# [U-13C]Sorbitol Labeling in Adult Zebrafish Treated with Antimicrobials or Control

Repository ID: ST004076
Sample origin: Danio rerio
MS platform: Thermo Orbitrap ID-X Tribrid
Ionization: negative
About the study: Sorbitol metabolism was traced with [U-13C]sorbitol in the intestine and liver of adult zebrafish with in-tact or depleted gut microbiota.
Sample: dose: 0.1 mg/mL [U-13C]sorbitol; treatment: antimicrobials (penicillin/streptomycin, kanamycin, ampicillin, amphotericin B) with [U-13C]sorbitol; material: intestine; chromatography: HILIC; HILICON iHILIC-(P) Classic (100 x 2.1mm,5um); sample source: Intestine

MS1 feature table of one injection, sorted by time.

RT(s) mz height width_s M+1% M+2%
858 141.013 4.2e3 4 - -
859 114.937 2.5e4 7 - -
859 120.038 1.0e4 6 12 -
859 256.961 8.8e3 7 - -
859 116.072 4.7e3 9 - -
860 275.017 7.1e3 9 - -
860 78.959 6.5e3 4 - -
860 89.025 1.1e5 4 - -
860 87.009 7.6e3 13 - -
860 141.014 5.3e3 6 - -
862 121.031 4.2e3 21 - -
863 142.020 2.5e4 6 - -
863 174.952 3.0e4 7 - -
863 273.001 6.5e3 8 - -
864 191.015 7.7e3 7 - -
864 193.026 4.3e3 13 - -
865 273.003 4.8e3 3 - -
866 173.009 5.1e3 10 - -
866 366.984 4.4e3 11 - -
866 87.009 5.4e3 6 - -
868 111.009 9.1e4 5 2 -
868 255.235 6.8e3 5 - -
868 174.946 4.1e3 4 - -
868 191.025 1.3e4 10 - -
868 191.025 1.1e4 7 - -
869 99.007 4.4e3 2 - -
869 127.898 4.0e3 4 - -
869 78.959 4.7e4 4 - -
869 141.014 4.6e3 3 - -
871 89.025 1.2e5 5 - -
871 191.025 9.8e3 7 - -
871 156.950 5.0e3 83 - -
871 256.949 4.0e3 11 - -
872 101.025 6.5e3 4 - -
874 116.072 6.4e3 7 - -
874 131.082 5.7e3 14 - -
874 402.995 5.5e3 10 14 -
875 78.959 6.5e4 10 - -
875 176.935 4.6e3 65 - -
875 482.961 2.3e4 8 9 3
875 112.052 6.8e3 7 - -
877 89.025 1.1e5 5 - -
877 174.971 4.3e3 8 - -
878 201.027 5.5e3 16 - -
878 125.900 3.6e4 7 - -
878 130.087 2.3e4 16 - -
878 118.993 5.6e3 7 - -
878 243.011 4.5e3 36 - -
879 386.033 1.6e4 10 13 10
879 120.038 1.3e4 7 - -
880 174.967 5.0e3 10 - -
880 78.959 5.3e4 5 - -
881 96.970 3.1e4 78 - -
881 121.031 5.2e3 5 - -
881 256.949 4.5e3 6 - -
883 155.002 8.6e4 54 1 1
884 78.959 4.6e4 6 - -
884 120.038 1.1e4 7 - -
885 89.025 1.2e5 2 - -
886 371.538 7.8e3 10 29 -
886 106.041 4.4e3 3 - -
887 87.009 7.2e3 7 - -
888 78.959 7.2e3 5 - -
888 248.975 3.7e3 22 - -
889 256.961 6.4e3 10 - -
889 174.960 5.8e4 57 - -
889 119.037 1.2e4 31 - -
891 174.952 2.1e4 7 - -
891 125.900 4.2e4 10 - -
892 78.959 4.1e4 5 - -
892 99.007 4.5e3 2 - -
892 127.898 4.2e3 5 - -
894 117.020 4.4e3 5 - -
894 123.902 9.9e4 36 - -
894 118.992 8.9e3 22 - -
895 145.101 3.8e3 10 - -
896 112.999 5.3e3 10 - -
897 125.900 3.6e4 6 - -
898 120.038 1.4e4 11 - -
900 89.025 1.3e5 13 - -
900 78.959 4.6e4 9 - -
900 125.900 3.9e4 5 - -
900 174.965 6.8e3 33 - -
900 121.031 4.5e3 17 - -
901 87.009 4.4e3 4 - -
901 155.002 8.7e4 6 - -
903 481.977 4.8e3 8 - -
903 120.038 1.4e4 6 - -
904 78.959 4.0e4 3 - -
904 89.025 1.3e5 4 - -
904 112.052 5.5e3 3 - -
905 174.952 1.7e4 2 - -
905 99.007 6.6e3 3 - -
906 89.025 1.3e5 4 1 -
906 147.030 4.0e3 29 - -
907 88.041 4.5e3 9 - -
908 141.020 1.2e4 18 - -
909 78.959 4.3e4 8 - -
909 118.993 8.1e3 3 - -
909 112.052 6.3e3 2 - -
909 125.900 3.8e4 8 - -
909 272.926 4.0e3 12 - -
910 99.008 4.0e3 2 - -
911 191.020 1.1e5 8 2 -
911 131.082 1.7e4 12 - -
911 117.019 8.4e3 63 - -
911 192.023 4.1e3 4 - -
912 78.959 3.6e4 5 - -
912 120.038 1.5e4 4 - -
913 89.025 1.3e5 6 - -
914 123.902 9.3e4 4 - -
914 174.952 1.7e4 7 - -
915 125.900 3.9e4 2 - -
915 174.949 4.9e3 6 - -
915 201.027 4.5e3 5 - -
915 248.975 3.8e3 16 - -
916 338.989 3.7e4 9 - -
917 120.038 1.5e4 4 - -
917 121.031 3.7e3 16 - -
918 89.024 1.3e5 5 - -
919 78.959 4.0e4 8 - -
920 243.011 4.2e3 27 - -
920 115.040 3.8e3 8 - -
923 174.952 1.8e4 6 - -
923 89.025 1.4e5 4 - -
923 99.007 7.2e3 4 - -
923 174.951 6.7e3 6 - -
926 182.989 9.6e4 112 - -
926 156.991 1.8e4 12 - -
926 120.038 1.7e4 12 - -
926 174.952 1.7e4 10 - -
926 121.031 5.4e3 9 - -
927 125.900 3.0e4 5 - -
927 89.024 1.3e5 6 2 -
927 174.960 4.5e4 47 - -
927 119.037 1.2e4 11 - -
929 78.959 3.5e4 5 - -
929 155.002 9.0e4 30 - -
929 121.031 4.8e3 8 - -
930 112.052 4.1e3 5 - -
930 123.902 1.0e5 27 - -
930 125.900 4.2e4 5 - -
931 89.025 1.3e5 2 - -
931 73.029 2.6e4 82 - -
933 256.902 5.3e3 54 - -
936 114.936 4.4e4 68 - -
936 78.959 3.7e4 9 - -
937 155.002 9.1e4 2 - -
938 174.952 1.7e4 7 - -
941 89.025 1.2e5 2 1 -
941 201.026 7.4e3 7 - -
943 174.952 2.0e4 4 - -
944 78.959 5.6e4 7 - -
944 442.017 4.0e3 10 - -
945 521.983 6.4e3 10 18 -
946 155.002 9.4e4 18 - -
946 116.934 1.1e4 66 - -
947 68.996 3.6e4 11 - -
947 174.952 1.9e4 5 - -
947 125.900 4.4e4 8 - -
949 123.902 1.0e5 10 - -
949 117.020 5.1e3 2 - -
950 120.038 2.0e4 4 - -
950 131.035 5.2e3 39 - -
950 99.007 5.1e3 4 - -
950 243.011 4.7e3 11 - -
950 89.025 1.4e5 4 - -
951 141.020 1.1e4 38 - -
951 289.011 9.4e3 10 36 -
951 175.024 4.5e3 8 - -
952 89.025 1.3e5 4 - -
952 579.027 6.2e4 10 13 -
952 402.995 1.2e4 10 - -
952 174.952 1.7e4 4 - -
952 289.009 1.1e4 11 30 -
952 462.067 3.8e3 8 18 -
953 156.991 2.0e4 60 - -
955 101.025 6.2e3 5 - -
955 117.020 4.2e3 3 - -
955 88.041 4.7e3 6 - -
958 78.959 3.6e4 5 - -
958 87.009 4.3e3 7 - -
960 89.025 1.3e5 3 - -
961 94.981 3.9e4 4 - -
961 114.936 3.9e4 7 - -
961 121.031 5.8e3 4 - -
963 89.024 1.4e5 4 1 -
964 120.038 1.7e4 10 - -
964 89.024 1.4e5 7 - -
965 78.959 3.4e4 5 - -
966 174.952 1.5e4 7 - -
967 112.052 7.9e3 9 - -
967 121.031 5.7e3 8 - -
967 174.965 5.3e3 4 - -
969 120.038 1.3e4 2 - -
970 112.937 3.0e4 8 - -
970 174.952 1.7e4 8 - -
971 174.951 5.6e3 5 - -
972 125.900 3.3e4 4 - -
972 78.959 3.3e4 8 - -
